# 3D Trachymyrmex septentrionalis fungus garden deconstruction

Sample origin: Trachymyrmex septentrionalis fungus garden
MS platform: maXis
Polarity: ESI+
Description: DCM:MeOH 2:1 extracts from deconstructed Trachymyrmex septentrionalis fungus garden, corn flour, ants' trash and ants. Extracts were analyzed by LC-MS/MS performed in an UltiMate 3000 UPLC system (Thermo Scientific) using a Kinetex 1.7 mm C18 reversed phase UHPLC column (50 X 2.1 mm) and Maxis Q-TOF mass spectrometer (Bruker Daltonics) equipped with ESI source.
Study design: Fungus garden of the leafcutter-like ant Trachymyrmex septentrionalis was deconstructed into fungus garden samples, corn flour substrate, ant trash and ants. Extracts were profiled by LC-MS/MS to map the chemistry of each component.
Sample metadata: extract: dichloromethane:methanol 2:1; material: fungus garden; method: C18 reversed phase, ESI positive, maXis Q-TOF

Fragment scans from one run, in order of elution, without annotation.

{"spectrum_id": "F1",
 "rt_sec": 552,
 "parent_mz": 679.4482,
 "m_z": [679.452, 663.438, 662.442, 661.436, 623.390, 607.388, 606.382, 605.376, 567.318, 551.323, 550.315, 549.314, 511.259, 496.269, 495.258, 494.254, 493.248, 439.206, 437.188, 383.139, 381.121, 282.275],
 "RelativeIntensity": [91, 46, 131, 360, 62, 119, 326, 728, 88, 131, 326, 999, 114, 58, 146, 148, 469, 103, 156, 46, 47, 106]}

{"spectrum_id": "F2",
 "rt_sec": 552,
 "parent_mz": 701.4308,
 "m_z": [701.430, 699.538, 698.494, 625.384, 601.516, 601.469, 355.068, 300.290, 225.043, 119.085],
 "RelativeIntensity": [999, 7, 6, 5, 10, 5, 7, 5, 7, 6]}

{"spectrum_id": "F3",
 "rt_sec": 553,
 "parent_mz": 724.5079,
 "m_z": [685.434, 680.456, 679.461, 662.441, 661.442, 624.389, 623.387, 607.397, 606.377, 605.378, 568.322, 567.325, 551.330, 549.312, 511.258, 496.274, 495.262, 493.244, 439.204, 354.408, 234.222, 206.191],
 "RelativeIntensity": [245, 335, 467, 384, 521, 612, 699, 242, 240, 604, 497, 999, 544, 494, 834, 350, 259, 184, 216, 199, 199, 371]}

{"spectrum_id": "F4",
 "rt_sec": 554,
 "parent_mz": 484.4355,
 "m_z": [482.552, 482.395, 482.349, 481.552, 481.501, 481.411, 481.357, 384.346, 338.382, 330.374, 329.360, 328.355, 312.289, 311.296, 310.341, 175.149, 174.152, 143.127, 142.122, 123.114, 109.100, 100.078],
 "RelativeIntensity": [112, 122, 102, 390, 60, 111, 126, 71, 64, 63, 80, 228, 78, 544, 122, 70, 401, 79, 999, 92, 66, 88]}

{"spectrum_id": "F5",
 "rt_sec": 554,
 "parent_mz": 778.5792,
 "m_z": [778.582, 616.531, 496.314, 184.075],
 "RelativeIntensity": [999, 6, 6, 37]}

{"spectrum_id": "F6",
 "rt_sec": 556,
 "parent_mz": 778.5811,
 "m_z": [778.581, 776.548, 598.516, 496.324, 348.287, 219.173, 186.075, 185.080, 184.074],
 "RelativeIntensity": [999, 7, 5, 5, 8, 6, 6, 10, 124]}

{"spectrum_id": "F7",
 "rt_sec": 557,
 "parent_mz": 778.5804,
 "m_z": [778.580, 496.328, 348.292, 219.177, 184.075],
 "RelativeIntensity": [999, 12, 8, 10, 40]}

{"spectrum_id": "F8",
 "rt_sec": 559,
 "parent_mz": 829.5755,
 "m_z": [829.579, 811.558, 774.518, 773.507, 772.496, 757.507, 756.507, 755.502, 754.491, 727.494, 726.499, 718.449, 717.447, 716.443, 715.435, 687.436, 243.135, 203.066],
 "RelativeIntensity": [211, 60, 69, 144, 40, 173, 555, 999, 181, 60, 84, 93, 177, 178, 67, 76, 85, 43]}

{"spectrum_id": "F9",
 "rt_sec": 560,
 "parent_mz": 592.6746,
 "m_z": [592.675, 590.654, 550.481, 459.383, 413.380, 356.386, 351.379, 350.377, 340.393, 327.334, 324.326, 311.309, 310.311, 309.322, 291.194, 284.329, 284.298, 268.302, 245.194, 175.100, 116.107, 100.115],
 "RelativeIntensity": [999, 38, 21, 14, 8, 18, 9, 45, 20, 25, 8, 8, 101, 9, 18, 22, 11, 13, 10, 12, 9, 13]}

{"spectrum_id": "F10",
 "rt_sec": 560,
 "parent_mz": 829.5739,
 "m_z": [829.578, 827.608, 826.612, 811.568, 773.505, 772.500, 757.510, 756.504, 755.505, 754.504, 739.479, 726.496, 718.460, 717.470, 716.440, 715.419, 688.450, 687.427, 594.440, 243.131, 151.081, 149.137],
 "RelativeIntensity": [363, 143, 88, 113, 165, 85, 252, 818, 999, 137, 120, 82, 139, 121, 296, 113, 105, 83, 107, 123, 111, 94]}

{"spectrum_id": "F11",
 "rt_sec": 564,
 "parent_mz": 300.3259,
 "m_z": [300.328, 298.345, 282.307, 268.989, 255.286, 254.283, 240.272, 198.204, 170.190],
 "RelativeIntensity": [129, 146, 44, 42, 161, 999, 71, 51, 51]}

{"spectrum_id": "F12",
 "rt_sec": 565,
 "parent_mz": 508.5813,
 "m_z": [508.580, 506.567, 477.360, 470.387, 469.376, 467.387, 461.379, 397.378, 396.378, 357.391, 356.389, 339.381, 338.375, 287.176, 284.330, 268.294, 256.300],
 "RelativeIntensity": [999, 10, 17, 9, 24, 8, 10, 7, 7, 24, 137, 6, 8, 17, 19, 8, 17]}

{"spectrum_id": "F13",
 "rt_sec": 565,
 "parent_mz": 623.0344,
 "m_z": [623.032, 620.706, 558.016, 541.012, 540.005, 477.989, 475.997, 457.984, 455.988, 415.974, 413.977, 394.968, 393.970, 373.964, 353.959, 351.960, 349.964, 331.953, 300.324, 289.941, 287.947, 269.938],
 "RelativeIntensity": [999, 423, 292, 89, 926, 376, 190, 50, 187, 128, 80, 42, 198, 55, 46, 82, 49, 104, 59, 62, 63, 44]}

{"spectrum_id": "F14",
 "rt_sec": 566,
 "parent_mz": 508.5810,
 "m_z": [508.581, 506.563, 477.365, 469.386, 460.357, 357.391, 356.388, 338.378, 287.175, 285.334, 285.159, 284.332, 256.301, 200.237],
 "RelativeIntensity": [999, 14, 7, 21, 7, 35, 162, 19, 38, 7, 9, 21, 28, 7]}

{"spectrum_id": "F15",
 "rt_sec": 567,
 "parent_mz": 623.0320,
 "m_z": [623.032, 620.707, 558.019, 541.011, 540.005, 478.985, 477.988, 475.993, 457.979, 455.985, 415.970, 413.976, 393.969, 371.969, 353.953, 351.960, 333.951, 331.954, 300.328, 300.290, 290.925, 289.942],
 "RelativeIntensity": [854, 332, 349, 145, 999, 65, 297, 217, 62, 207, 136, 92, 227, 52, 50, 55, 41, 99, 74, 47, 59, 79]}

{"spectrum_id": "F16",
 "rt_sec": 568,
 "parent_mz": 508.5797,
 "m_z": [508.580, 506.564, 469.381, 462.389, 461.376, 396.381, 357.393, 356.388, 338.376, 287.172, 284.330, 257.304, 256.297],
 "RelativeIntensity": [999, 7, 14, 8, 9, 11, 19, 134, 10, 29, 22, 6, 32]}

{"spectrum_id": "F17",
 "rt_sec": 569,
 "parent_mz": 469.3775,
 "m_z": [467.531, 467.385, 466.534, 421.382, 352.365, 297.333, 288.178, 287.176, 282.318, 233.095, 219.209, 218.199, 195.104, 189.168, 175.143, 149.113, 135.122, 123.128, 119.081, 109.085, 109.054, 104.975],
 "RelativeIntensity": [173, 158, 223, 104, 144, 84, 138, 999, 82, 75, 76, 76, 115, 80, 91, 80, 105, 73, 96, 75, 80, 336]}

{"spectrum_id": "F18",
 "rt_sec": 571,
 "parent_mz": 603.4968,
 "m_z": [603.495, 601.522, 601.453, 600.510, 560.399, 549.312, 539.275, 439.194, 326.219, 325.211, 324.201, 323.198, 321.235, 320.264, 319.221, 314.286, 267.248, 247.020, 205.186, 145.069, 139.075, 119.084],
 "RelativeIntensity": [999, 113, 80, 75, 68, 76, 70, 66, 130, 606, 86, 477, 249, 75, 79, 71, 78, 72, 78, 67, 82, 82]}

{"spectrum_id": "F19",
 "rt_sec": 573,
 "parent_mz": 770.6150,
 "m_z": [591.555, 590.551, 573.534, 572.540, 396.341, 328.320, 308.296, 291.288, 290.283, 281.261, 280.265, 276.268, 273.256, 263.257, 262.253, 250.254, 245.227, 233.232, 195.003, 184.074],
 "RelativeIntensity": [45, 109, 65, 98, 45, 41, 66, 60, 295, 42, 75, 90, 58, 151, 999, 110, 47, 67, 44, 601]}

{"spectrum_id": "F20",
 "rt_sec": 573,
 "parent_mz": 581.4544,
 "m_z": [579.626, 579.427, 578.623, 520.575, 352.384, 326.335, 310.352, 303.232, 302.219, 301.215, 300.323, 300.288, 296.335, 284.324, 282.277, 264.260, 191.142, 168.139, 160.124, 149.136, 145.100, 124.077],
 "RelativeIntensity": [411, 75, 607, 65, 100, 73, 68, 119, 169, 999, 161, 79, 130, 94, 85, 67, 78, 71, 74, 69, 66, 93]}

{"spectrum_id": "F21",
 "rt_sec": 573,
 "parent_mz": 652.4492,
 "m_z": [649.750, 608.396, 607.390, 552.330, 551.328, 497.273, 496.269, 495.266, 440.202, 439.204, 383.139],
 "RelativeIntensity": [42, 112, 247, 198, 577, 50, 291, 999, 93, 266, 87]}

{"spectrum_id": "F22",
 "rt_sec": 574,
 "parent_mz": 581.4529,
 "m_z": [579.657, 579.629, 578.628, 564.532, 324.364, 318.299, 303.221, 302.220, 301.333, 301.210, 300.324, 300.291, 296.338, 283.329, 283.272, 282.278, 279.230, 268.300, 265.260, 264.271, 189.162, 147.116],
 "RelativeIntensity": [267, 346, 630, 92, 280, 164, 277, 266, 112, 999, 302, 237, 149, 104, 94, 159, 93, 94, 93, 254, 99, 127]}

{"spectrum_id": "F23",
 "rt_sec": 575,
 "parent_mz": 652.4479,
 "m_z": [649.734, 608.393, 607.395, 552.330, 551.328, 497.271, 496.270, 495.265, 440.206, 439.202, 383.146],
 "RelativeIntensity": [83, 75, 244, 285, 560, 48, 340, 999, 90, 460, 69]}

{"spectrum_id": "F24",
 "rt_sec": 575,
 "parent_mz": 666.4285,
 "m_z": [663.763, 663.718, 630.389, 629.377, 622.029, 608.390, 607.383, 552.331, 551.326, 496.268, 495.265, 440.210, 439.202, 384.146, 363.182, 340.379, 338.384, 217.109, 97.095],
 "RelativeIntensity": [41, 41, 54, 440, 71, 98, 142, 113, 362, 452, 999, 87, 386, 40, 42, 52, 54, 47, 49]}

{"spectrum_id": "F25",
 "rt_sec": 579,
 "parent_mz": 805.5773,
 "m_z": [805.578, 774.588, 773.579, 772.579, 733.506, 732.516, 731.504, 675.425, 569.430, 568.429, 567.407, 566.405, 553.402, 528.354, 527.350, 513.363, 512.361, 511.351, 317.206, 220.183, 219.178, 146.982],
 "RelativeIntensity": [320, 291, 601, 999, 165, 301, 281, 137, 197, 313, 221, 141, 381, 127, 235, 138, 184, 441, 226, 149, 307, 196]}

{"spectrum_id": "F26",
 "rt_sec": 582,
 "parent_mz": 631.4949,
 "m_z": [587.442, 586.438, 532.384, 531.378, 530.375, 476.319, 475.316, 474.312, 418.249, 362.185],
 "RelativeIntensity": [196, 395, 48, 241, 760, 47, 306, 999, 194, 47]}

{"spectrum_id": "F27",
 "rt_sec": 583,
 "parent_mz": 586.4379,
 "m_z": [586.433, 531.375, 530.373, 475.314, 474.313, 419.253, 418.250, 362.188, 324.207],
 "RelativeIntensity": [74, 91, 244, 292, 999, 114, 373, 157, 60]}

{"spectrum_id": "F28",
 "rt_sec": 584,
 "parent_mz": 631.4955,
 "m_z": [629.552, 588.449, 587.445, 586.437, 531.384, 530.374, 530.316, 476.323, 476.298, 475.315, 474.314, 420.263, 419.255, 418.251, 362.188, 265.195, 226.049, 225.040],
 "RelativeIntensity": [92, 44, 118, 449, 268, 668, 78, 49, 46, 410, 999, 40, 73, 358, 49, 71, 41, 61]}

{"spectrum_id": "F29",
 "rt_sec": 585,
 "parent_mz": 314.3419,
 "m_z": [314.340, 283.324, 282.314, 271.162, 268.296, 254.282, 244.263, 240.268, 227.253, 226.255, 218.197, 212.236, 191.037, 170.185, 156.177, 128.147, 102.090, 95.078],
 "RelativeIntensity": [86, 246, 999, 47, 105, 84, 100, 98, 47, 209, 73, 185, 51, 46, 105, 55, 60, 42]}

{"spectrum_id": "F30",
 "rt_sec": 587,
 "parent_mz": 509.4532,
 "m_z": [509.453, 507.358, 357.391, 356.388, 341.266, 338.377, 284.335, 284.301, 257.306, 256.300, 256.264],
 "RelativeIntensity": [999, 6, 14, 82, 24, 10, 10, 5, 9, 7, 8]}

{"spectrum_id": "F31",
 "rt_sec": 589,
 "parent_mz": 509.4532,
 "m_z": [509.453, 507.570, 507.359, 506.565, 357.394, 356.387, 341.266, 338.376, 316.301, 284.329, 282.270, 256.300],
 "RelativeIntensity": [999, 5, 5, 12, 16, 105, 33, 10, 5, 18, 7, 11]}

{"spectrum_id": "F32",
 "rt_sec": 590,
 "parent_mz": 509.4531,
 "m_z": [509.453, 506.571, 357.391, 356.388, 341.267, 338.375, 284.330, 282.289, 257.303, 256.298, 256.262, 254.244, 149.137],
 "RelativeIntensity": [999, 10, 24, 106, 29, 18, 28, 6, 6, 17, 5, 6, 5]}

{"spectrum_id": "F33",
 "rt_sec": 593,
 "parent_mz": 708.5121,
 "m_z": [664.439, 663.451, 609.388, 608.399, 607.388, 553.324, 552.333, 551.328, 496.266, 495.267, 440.207, 439.202, 433.304, 384.147, 383.144, 378.333, 377.319, 300.334, 124.087],
 "RelativeIntensity": [50, 156, 52, 258, 470, 49, 391, 999, 241, 943, 90, 450, 100, 49, 149, 69, 316, 51, 46]}

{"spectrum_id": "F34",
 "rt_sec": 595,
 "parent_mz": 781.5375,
 "m_z": [781.536, 764.533, 763.526, 681.455, 614.396, 613.379, 587.371, 561.346, 546.318, 545.327, 519.309, 493.297, 433.309, 426.228, 425.224, 340.159, 273.106, 272.104, 257.075, 219.060, 218.057, 184.076],
 "RelativeIntensity": [999, 344, 498, 232, 130, 229, 235, 204, 162, 435, 195, 356, 129, 136, 295, 135, 141, 191, 153, 135, 129, 411]}

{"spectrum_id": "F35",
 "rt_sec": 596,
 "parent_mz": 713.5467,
 "m_z": [713.549, 575.496, 574.484, 573.491, 434.311, 433.308, 378.324],
 "RelativeIntensity": [450, 50, 62, 191, 244, 999, 46]}

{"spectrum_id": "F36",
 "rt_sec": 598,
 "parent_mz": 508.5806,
 "m_z": [508.579, 506.567, 357.391, 356.387, 341.414, 340.394, 339.385, 338.378, 298.242, 297.240, 285.330, 284.331, 282.315, 257.296, 256.305, 159.095, 143.083, 135.120],
 "RelativeIntensity": [999, 15, 22, 113, 5, 14, 6, 10, 14, 31, 9, 26, 6, 10, 21, 6, 6, 7]}

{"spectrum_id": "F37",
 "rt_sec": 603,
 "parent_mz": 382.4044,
 "m_z": [382.407, 380.418, 380.378, 364.403, 340.392, 339.392, 338.377, 312.324, 254.213, 229.098, 207.215, 205.210, 195.060, 179.106, 177.164, 163.075, 119.092, 112.113],
 "RelativeIntensity": [999, 114, 38, 67, 67, 37, 46, 64, 32, 38, 37, 43, 41, 36, 39, 52, 37, 49]}

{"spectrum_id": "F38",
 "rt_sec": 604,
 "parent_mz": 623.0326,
 "m_z": [623.030, 621.506, 620.706, 558.013, 541.004, 540.006, 477.986, 477.010, 476.003, 455.983, 415.974, 413.974, 393.971, 352.947, 351.955, 331.955, 301.297, 300.323, 300.290, 289.945, 282.277, 168.003],
 "RelativeIntensity": [999, 66, 692, 196, 119, 921, 453, 60, 140, 166, 147, 247, 176, 81, 107, 129, 77, 291, 67, 76, 85, 68]}

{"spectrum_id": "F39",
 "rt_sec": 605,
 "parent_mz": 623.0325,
 "m_z": [623.030, 620.704, 558.011, 541.011, 540.006, 477.988, 475.993, 455.982, 415.965, 413.977, 411.979, 393.972, 373.962, 352.941, 351.965, 331.952, 311.954, 300.323, 291.943, 289.946, 269.940, 167.999],
 "RelativeIntensity": [999, 604, 310, 94, 941, 410, 185, 204, 84, 93, 63, 182, 55, 58, 186, 106, 62, 177, 62, 92, 64, 57]}

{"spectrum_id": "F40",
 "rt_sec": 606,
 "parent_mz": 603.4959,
 "m_z": [603.494, 601.530, 601.474, 601.390, 600.533, 579.342, 561.412, 493.252, 458.335, 356.391, 341.332, 319.284, 310.348, 310.324, 284.319, 267.267, 265.246, 264.239, 245.225, 165.142, 124.085, 118.075],
 "RelativeIntensity": [999, 110, 227, 23, 25, 24, 26, 27, 23, 24, 29, 28, 26, 21, 24, 23, 22, 24, 23, 27, 30, 28]}

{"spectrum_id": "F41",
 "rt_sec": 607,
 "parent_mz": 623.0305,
 "m_z": [623.030, 620.705, 620.641, 558.021, 541.005, 540.007, 478.979, 477.987, 475.992, 457.982, 455.988, 415.972, 413.976, 393.968, 353.952, 333.952, 331.958, 311.954, 309.947, 300.324, 282.280, 248.981],
 "RelativeIntensity": [872, 999, 97, 213, 102, 901, 118, 495, 310, 95, 245, 233, 143, 158, 105, 122, 91, 95, 95, 420, 117, 151]}

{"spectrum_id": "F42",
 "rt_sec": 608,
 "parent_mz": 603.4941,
 "m_z": [603.493, 601.599, 601.532, 601.476, 601.427, 600.520, 559.492, 323.334, 319.244, 301.141, 284.326, 284.289, 279.090, 267.267, 245.105, 233.155, 189.165, 187.150, 121.100, 121.068, 95.084],
 "RelativeIntensity": [799, 68, 199, 999, 58, 114, 49, 69, 40, 44, 43, 40, 46, 108, 46, 54, 43, 65, 44, 60, 64]}

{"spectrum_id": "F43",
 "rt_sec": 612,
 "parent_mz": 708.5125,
 "m_z": [665.458, 664.455, 663.453, 609.399, 608.395, 607.391, 553.332, 552.332, 551.329, 497.276, 496.268, 495.265, 439.204],
 "RelativeIntensity": [40, 230, 447, 100, 322, 801, 67, 331, 999, 41, 248, 819, 202]}

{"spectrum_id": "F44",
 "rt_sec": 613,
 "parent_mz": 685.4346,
 "m_z": [685.434],
 "RelativeIntensity": [999]}

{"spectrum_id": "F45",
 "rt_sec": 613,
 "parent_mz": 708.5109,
 "m_z": [664.453, 663.453, 609.398, 608.395, 607.389, 553.336, 552.331, 551.327, 497.267, 496.268, 495.264, 440.206, 439.203],
 "RelativeIntensity": [167, 325, 58, 283, 678, 69, 326, 942, 54, 257, 999, 42, 211]}

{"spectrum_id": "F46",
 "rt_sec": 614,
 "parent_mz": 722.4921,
 "m_z": [686.436, 685.435, 664.457, 663.456, 608.394, 607.390, 552.331, 551.327, 496.266, 495.264, 439.201],
 "RelativeIntensity": [43, 999, 79, 165, 148, 346, 195, 499, 191, 628, 110]}

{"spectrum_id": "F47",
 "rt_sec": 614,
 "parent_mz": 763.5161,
 "m_z": [725.382, 720.449, 649.267, 600.488, 184.075, 164.008, 104.066, 103.132, 102.130, 102.105, 102.069, 101.072, 101.050, 100.076, 99.069, 97.079],
 "RelativeIntensity": [46, 44, 53, 60, 106, 41, 42, 49, 526, 52, 41, 999, 47, 127, 57, 106]}

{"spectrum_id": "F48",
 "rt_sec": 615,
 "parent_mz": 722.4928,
 "m_z": [685.435, 664.453, 663.452, 608.392, 607.391, 553.333, 552.326, 551.329, 496.268, 495.267, 440.204, 439.204],
 "RelativeIntensity": [999, 84, 189, 158, 392, 43, 159, 506, 154, 515, 55, 91]}

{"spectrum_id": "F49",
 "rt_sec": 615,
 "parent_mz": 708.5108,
 "m_z": [665.461, 664.452, 663.449, 663.385, 609.410, 608.395, 607.389, 553.342, 552.337, 552.275, 551.328, 551.226, 551.165, 497.263, 496.269, 495.266, 440.208, 439.198, 363.175],
 "RelativeIntensity": [44, 148, 363, 42, 104, 282, 826, 59, 316, 47, 947, 68, 41, 88, 366, 999, 65, 151, 43]}

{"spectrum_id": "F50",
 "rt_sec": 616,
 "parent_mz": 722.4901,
 "m_z": [686.442, 685.436, 664.458, 663.451, 608.394, 607.390, 552.332, 551.328, 496.268, 495.264, 439.202],
 "RelativeIntensity": [43, 999, 67, 145, 125, 302, 171, 423, 149, 471, 104]}

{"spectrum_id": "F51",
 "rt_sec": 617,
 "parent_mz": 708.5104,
 "m_z": [665.458, 664.458, 663.452, 609.398, 608.393, 607.390, 553.334, 552.332, 551.328, 497.274, 496.269, 495.264, 440.206, 439.201],
 "RelativeIntensity": [66, 222, 503, 81, 341, 797, 80, 371, 993, 49, 278, 999, 45, 216]}

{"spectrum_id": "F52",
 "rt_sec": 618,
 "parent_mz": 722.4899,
 "m_z": [686.435, 685.436, 664.456, 663.453, 608.394, 607.391, 552.331, 551.327, 496.266, 495.265, 439.203],
 "RelativeIntensity": [46, 999, 45, 113, 98, 240, 114, 325, 110, 359, 87]}

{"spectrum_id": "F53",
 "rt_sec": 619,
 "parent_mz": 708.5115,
 "m_z": [665.461, 664.458, 663.454, 609.398, 608.395, 607.391, 553.332, 552.330, 551.328, 497.270, 496.269, 495.265, 439.204],
 "RelativeIntensity": [51, 190, 428, 81, 347, 818, 81, 318, 999, 49, 293, 999, 158]}

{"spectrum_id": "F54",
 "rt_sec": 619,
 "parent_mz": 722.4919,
 "m_z": [686.438, 685.435, 664.459, 663.454, 608.396, 607.390, 553.332, 552.333, 551.327, 496.268, 495.264, 439.204],
 "RelativeIntensity": [54, 999, 82, 165, 145, 389, 50, 187, 513, 176, 540, 118]}

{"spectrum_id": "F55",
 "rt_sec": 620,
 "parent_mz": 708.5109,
 "m_z": [665.455, 664.455, 663.453, 609.394, 608.394, 607.391, 553.335, 552.330, 551.327, 497.273, 496.270, 495.266, 440.203, 439.203],
 "RelativeIntensity": [48, 160, 367, 46, 253, 678, 62, 307, 975, 48, 255, 999, 47, 193]}

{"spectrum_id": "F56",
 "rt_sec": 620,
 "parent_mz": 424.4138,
 "m_z": [424.415, 382.403, 364.392, 339.378, 338.376, 336.360, 324.362],
 "RelativeIntensity": [118, 238, 57, 274, 999, 46, 50]}

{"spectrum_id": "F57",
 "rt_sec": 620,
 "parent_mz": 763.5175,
 "m_z": [763.510, 719.455, 622.499, 621.481, 599.502, 184.074, 164.008, 120.968, 102.129, 102.075, 101.073, 101.051, 100.075],
 "RelativeIntensity": [68, 43, 79, 103, 105, 89, 189, 43, 71, 43, 999, 64, 41]}

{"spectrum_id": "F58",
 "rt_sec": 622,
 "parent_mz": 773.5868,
 "m_z": [773.588, 455.294, 220.177, 219.174, 184.073, 111.093],
 "RelativeIntensity": [999, 39, 137, 851, 159, 40]}

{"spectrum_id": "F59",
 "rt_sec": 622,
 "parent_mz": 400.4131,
 "m_z": [368.387, 345.370, 344.353, 327.172, 314.338, 300.324, 284.331, 283.321, 282.314, 268.304, 161.130, 110.111],
 "RelativeIntensity": [96, 69, 326, 51, 90, 134, 183, 287, 999, 52, 55, 69]}

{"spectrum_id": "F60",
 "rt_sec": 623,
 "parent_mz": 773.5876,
 "m_z": [773.586, 740.740, 631.555, 607.383, 599.373, 576.516, 551.356, 551.320, 509.340, 495.277, 455.294, 434.871, 305.186, 225.044, 220.185, 219.174, 219.141, 195.008, 184.075, 163.111, 113.072, 110.075],
 "RelativeIntensity": [999, 38, 31, 35, 32, 34, 34, 69, 75, 37, 46, 31, 38, 31, 68, 668, 30, 32, 396, 44, 38, 42]}

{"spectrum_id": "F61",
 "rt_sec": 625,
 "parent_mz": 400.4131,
 "m_z": [397.416, 382.409, 380.311, 345.358, 344.350, 339.996, 296.329, 285.337, 284.328, 283.314, 282.313, 282.266, 272.171, 263.236, 254.281, 170.194, 149.127, 148.116],
 "RelativeIntensity": [47, 54, 45, 90, 208, 41, 92, 42, 162, 59, 999, 43, 84, 43, 71, 43, 41, 51]}

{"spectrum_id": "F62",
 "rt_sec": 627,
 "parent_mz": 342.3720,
 "m_z": [342.376, 340.391, 310.349, 300.327, 286.314, 282.310, 273.293, 272.331, 272.297, 266.249, 257.892, 256.306, 256.278, 255.288, 254.285, 212.235, 198.224, 170.195, 146.148],
 "RelativeIntensity": [143, 999, 88, 45, 78, 84, 97, 62, 685, 59, 42, 75, 43, 180, 818, 44, 42, 89, 48]}

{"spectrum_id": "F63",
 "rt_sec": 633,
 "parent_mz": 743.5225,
 "m_z": [743.527, 741.440, 600.506, 599.505, 465.283, 464.285, 463.280, 356.231, 355.222, 333.199, 197.080],
 "RelativeIntensity": [170, 49, 129, 80, 101, 333, 999, 114, 432, 41, 63]}
